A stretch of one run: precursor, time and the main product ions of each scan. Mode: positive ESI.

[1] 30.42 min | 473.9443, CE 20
473.958,100%

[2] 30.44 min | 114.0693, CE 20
70.065,100%

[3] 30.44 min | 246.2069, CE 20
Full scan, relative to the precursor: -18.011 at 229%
246.206,100%

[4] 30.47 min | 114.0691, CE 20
70.066,100%
114.067,76%

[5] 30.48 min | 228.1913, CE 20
67.054,60%
81.070,96%
83.086,67%
95.086,100%
109.101,86%

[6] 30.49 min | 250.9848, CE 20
196.967,68%
223.977,95%
241.989,100%
250.986,53%

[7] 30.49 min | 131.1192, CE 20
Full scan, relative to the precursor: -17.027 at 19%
86.097,100%

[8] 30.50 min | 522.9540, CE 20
272.969,100%

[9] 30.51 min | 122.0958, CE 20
122.098,100%

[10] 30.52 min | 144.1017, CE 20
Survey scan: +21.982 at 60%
121.968,100%

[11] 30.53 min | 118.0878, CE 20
72.081,100%

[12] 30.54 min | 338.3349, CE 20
90.055,100%

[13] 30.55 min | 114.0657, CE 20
70.065,57%
114.068,100%

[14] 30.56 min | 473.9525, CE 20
464.965,73%
473.954,100%

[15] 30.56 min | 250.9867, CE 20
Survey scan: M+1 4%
196.965,62%
223.976,100%
241.988,89%
250.988,54%

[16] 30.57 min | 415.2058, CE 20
119.087,100%

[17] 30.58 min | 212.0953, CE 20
212.095,100%

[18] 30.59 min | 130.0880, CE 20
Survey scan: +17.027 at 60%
86.097,100%
89.071,30%

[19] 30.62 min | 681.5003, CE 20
607.393,13%
663.457,100%
664.456,53%
665.463,19%

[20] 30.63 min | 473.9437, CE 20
464.954,100%

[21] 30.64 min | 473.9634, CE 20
464.958,100%
473.958,100%

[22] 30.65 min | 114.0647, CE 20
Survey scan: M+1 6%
70.065,66%
114.066,100%

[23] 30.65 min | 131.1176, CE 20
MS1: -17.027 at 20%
86.097,100%

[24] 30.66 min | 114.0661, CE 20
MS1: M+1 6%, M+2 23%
70.065,68%
114.067,100%

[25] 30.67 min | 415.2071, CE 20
119.086,100%

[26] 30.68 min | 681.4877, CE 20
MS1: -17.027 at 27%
607.392,23%
663.457,100%
664.458,66%
665.465,22%

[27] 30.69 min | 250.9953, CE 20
196.967,52%
223.977,100%
241.988,71%

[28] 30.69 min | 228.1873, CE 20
81.070,43%
95.086,100%
109.102,31%

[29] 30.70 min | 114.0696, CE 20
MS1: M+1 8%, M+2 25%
70.065,100%
114.067,92%

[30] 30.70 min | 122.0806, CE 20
122.097,100%

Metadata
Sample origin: Homo sapiens
MS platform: Bruker Impact II QqTOF
Preparation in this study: Serum extracted with methanol and methyl tert-butyl ether, polar phase reconstituted in acetonitrile/water; HILIC (SeQuant ZIC-pHILIC) LC-MS/MS on Bruker Impact II QqTOF, data-dependent acquisition, positive mode.
Material: serum
Clinical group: decompensated NAFLD-related cirrhosis
Method: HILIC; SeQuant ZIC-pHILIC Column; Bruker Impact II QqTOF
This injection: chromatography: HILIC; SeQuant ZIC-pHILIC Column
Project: Cirrhosis-related metabolomics study
Accession: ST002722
